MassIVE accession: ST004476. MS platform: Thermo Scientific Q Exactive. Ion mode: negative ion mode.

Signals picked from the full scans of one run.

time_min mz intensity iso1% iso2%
17.05 658.975 1.4e6 22 -
17.05 346.019 3.2e6 - -
17.06 568.009 9.8e5 - -
17.08 106.041 1.6e6 - -
17.09 345.015 3.4e7 - -
17.09 141.070 1.1e7 - -
17.09 263.012 3.5e7 - -
17.09 96.970 4.3e6 - -
17.09 119.017 3.6e6 - -
17.09 709.978 1.7e6 - -
17.09 813.014 1.1e6 37 -
17.10 680.958 1.6e6 - -
17.12 140.963 1.1e7 - -
17.12 627.975 1.6e6 - -
17.12 224.999 1.5e6 - -
17.13 264.016 2.5e6 - -
17.13 106.041 1.1e6 - -
17.13 410.987 1.1e7 - -
17.15 141.068 1.5e6 - -
17.16 96.970 4.1e6 - -
17.16 844.963 1.7e6 - -
17.17 528.967 1.1e6 - -
17.17 223.129 1.7e6 - -
17.18 83.025 1.2e6 - -
17.19 141.068 1.9e6 - -
17.20 96.970 4.1e6 - -
17.20 428.022 2.1e6 27 -
17.20 822.004 1.9e6 - -
17.20 291.007 1.7e6 - -
17.20 306.019 1.3e6 - -
17.20 411.991 1.3e6 - -
17.20 305.190 1.2e6 - -
17.22 75.008 9.9e5 - -
17.23 604.514 9.9e5 - -
17.23 106.041 2.0e6 - -
17.23 83.025 1.1e6 - -
17.25 141.072 6.8e6 - -
17.25 696.988 1.4e6 - -
17.25 305.199 9.8e5 - -
17.26 96.970 3.8e6 - -
17.26 668.976 1.8e6 - -
17.26 446.964 1.5e6 - -
17.26 873.983 1.0e6 - -
17.27 553.011 4.1e6 - -
17.27 594.989 1.3e6 - -
17.27 944.005 9.5e5 - -
17.27 387.026 1.7e8 - -
17.27 509.021 7.5e6 - -
17.27 821.002 7.2e6 - -
17.27 635.014 2.2e6 - -
17.27 553.036 2.0e6 - -
17.27 862.002 1.5e6 29 -
17.27 780.501 1.1e6 - -
17.27 986.009 9.5e5 - -
17.28 305.023 2.8e8 - -
17.28 223.020 2.7e8 7 1
17.28 469.029 8.4e7 13 -
17.28 633.035 2.6e7 - -
17.28 141.071 1.1e7 5 -
17.28 492.990 1.0e7 - -
17.28 904.007 1.5e6 - -
17.28 698.499 1.4e6 - -
17.28 563.013 1.2e6 - -
17.28 574.993 1.3e7 - -
17.28 768.521 1.2e6 54 -
17.29 533.991 3.3e6 - -
17.29 750.980 1.5e6 56 -
17.29 832.982 1.1e6 - -
17.29 797.041 7.5e6 - -
17.29 591.024 2.4e6 - -
17.29 891.024 1.2e6 - -
17.30 616.496 1.4e6 43 -
17.30 850.022 1.3e6 - -
17.30 674.036 1.1e6 - -
17.30 96.970 3.8e6 - -
17.30 985.007 2.8e6 - -
17.30 373.010 1.2e6 - -
17.31 141.017 1.3e9 5 1
17.31 615.995 3.9e6 15 -
17.31 127.997 2.2e6 - -
17.31 657.497 1.6e6 - -
17.31 106.041 1.5e6 - -
17.31 222.910 1.4e6 - -
17.31 961.046 1.4e6 - -
17.31 739.500 1.2e6 - -
17.31 306.026 2.4e7 - -
17.31 388.030 1.8e7 - -
17.31 634.038 5.0e6 - -
17.31 697.997 3.3e6 19 -
17.31 768.020 1.9e6 - -
17.31 305.195 1.7e6 - -
17.31 471.009 1.5e6 - -
17.32 798.043 2.0e6 - -
17.32 575.998 1.9e6 - -
17.32 645.516 1.4e6 - -
17.32 304.856 1.3e6 - -
17.32 879.043 3.7e6 29 9
17.32 686.017 3.0e6 21 -
17.32 222.914 1.8e6 - -
17.33 551.032 4.8e7 16 -
17.33 738.999 1.0e7 22 -
17.33 389.031 3.8e6 - -
17.33 809.021 2.1e6 - -
17.33 635.040 1.5e6 14 -
17.33 926.965 1.2e6 - -
17.33 756.039 1.0e6 - -
17.33 715.038 1.6e7 21 6
17.33 656.996 1.2e7 - -
17.33 645.015 2.9e6 - -
17.33 791.981 1.3e6 26 -
17.33 575.494 1.3e6 - -
17.33 778.992 1.2e6 - -
17.34 307.027 4.9e6 - -
17.34 903.004 4.8e6 - -
17.34 780.000 2.3e6 - -
17.34 510.025 1.2e6 - -
17.34 304.848 1.1e6 - -
17.34 727.018 2.5e6 59 -
17.34 604.014 2.2e6 - -
17.34 762.960 1.3e6 - -
17.35 658.000 2.1e6 24 -
17.35 821.502 1.2e6 - -
17.35 809.522 1.1e6 - -
17.35 427.018 1.7e7 - -
17.35 471.033 2.5e6 - -
17.35 305.190 1.4e6 - -
17.35 686.518 1.4e6 - -
17.35 553.988 1.3e6 - -
17.36 623.982 1.0e6 - -
17.36 534.493 9.7e5 41 -
17.36 140.964 8.9e6 - -
17.37 493.994 1.4e6 - -
17.38 567.006 5.5e6 - -
17.38 731.012 2.3e6 - -
17.38 486.007 1.1e6 - -
17.38 705.986 1.0e6 30 -
17.38 746.986 9.6e5 - -
17.38 649.009 3.9e6 - -
17.38 582.980 1.5e6 - -
17.39 223.124 1.1e6 - -
17.40 403.000 1.5e7 12 7
17.40 485.003 9.5e6 - -
17.40 672.970 2.3e6 23 -
17.40 754.974 2.0e6 - -
17.40 664.983 1.5e6 - -
17.40 836.976 1.4e6 33 -
17.40 322.994 1.4e6 - -
17.40 918.978 1.2e6 - -
17.40 500.977 1.1e6 - -
17.40 342.979 1.1e6 - -
17.41 418.974 9.9e5 - -
17.41 320.997 1.9e7 9 -
17.41 590.967 2.4e6 21 11
17.41 568.985 9.9e5 - -
17.42 238.994 9.7e6 7 8
17.42 442.992 3.3e6 18 -
17.42 524.995 1.4e6 - -
17.43 360.989 5.8e6 - -
17.43 278.986 4.7e6 - -
17.43 508.964 2.0e6 - -
17.43 156.991 4.1e7 5 7
17.43 99.006 2.5e7 - -
17.43 119.017 7.9e6 5 3
17.43 142.996 6.3e6 - -
17.43 344.958 2.9e6 10 -
17.43 426.961 2.6e6 - -
17.44 368.976 2.8e6 - -
17.45 246.981 1.4e7 - -
17.45 262.955 3.1e6 5 8
17.45 78.959 1.6e6 - -
17.45 196.983 1.6e6 - -
17.46 154.062 1.0e6 - -
17.46 146.966 4.8e6 - -
17.46 302.947 9.8e5 - -
17.47 286.973 3.6e6 7 -
17.48 140.965 1.9e6 - -
17.48 270.942 1.9e6 - -
17.48 352.945 1.3e6 7 -
17.48 220.944 1.2e6 - -
17.49 106.041 1.7e6 - -
17.49 116.929 1.1e6 - -
17.49 131.083 1.6e6 - -
17.50 204.970 5.6e6 4 2
17.51 176.983 2.3e6 - -
17.51 162.960 1.9e6 - -
17.52 200.954 1.0e6 - -
17.53 100.986 1.3e6 - -
17.55 140.965 1.7e6 - -
17.55 188.939 9.4e5 - -
17.66 141.071 1.3e6 - -
17.68 140.964 1.1e6 - -
17.70 105.989 2.8e6 - -
17.70 134.047 2.0e6 - -
17.74 140.962 1.0e6 - -
17.78 155.002 8.3e6 - -
17.86 89.024 1.8e6 - -
17.90 201.025 2.7e6 - -
17.90 75.008 1.2e6 - -
17.94 119.017 1.8e6 - -
17.94 78.959 3.9e6 - -
17.95 96.970 2.2e7 - -
17.95 94.981 7.9e6 - -
17.95 145.098 9.6e6 - -
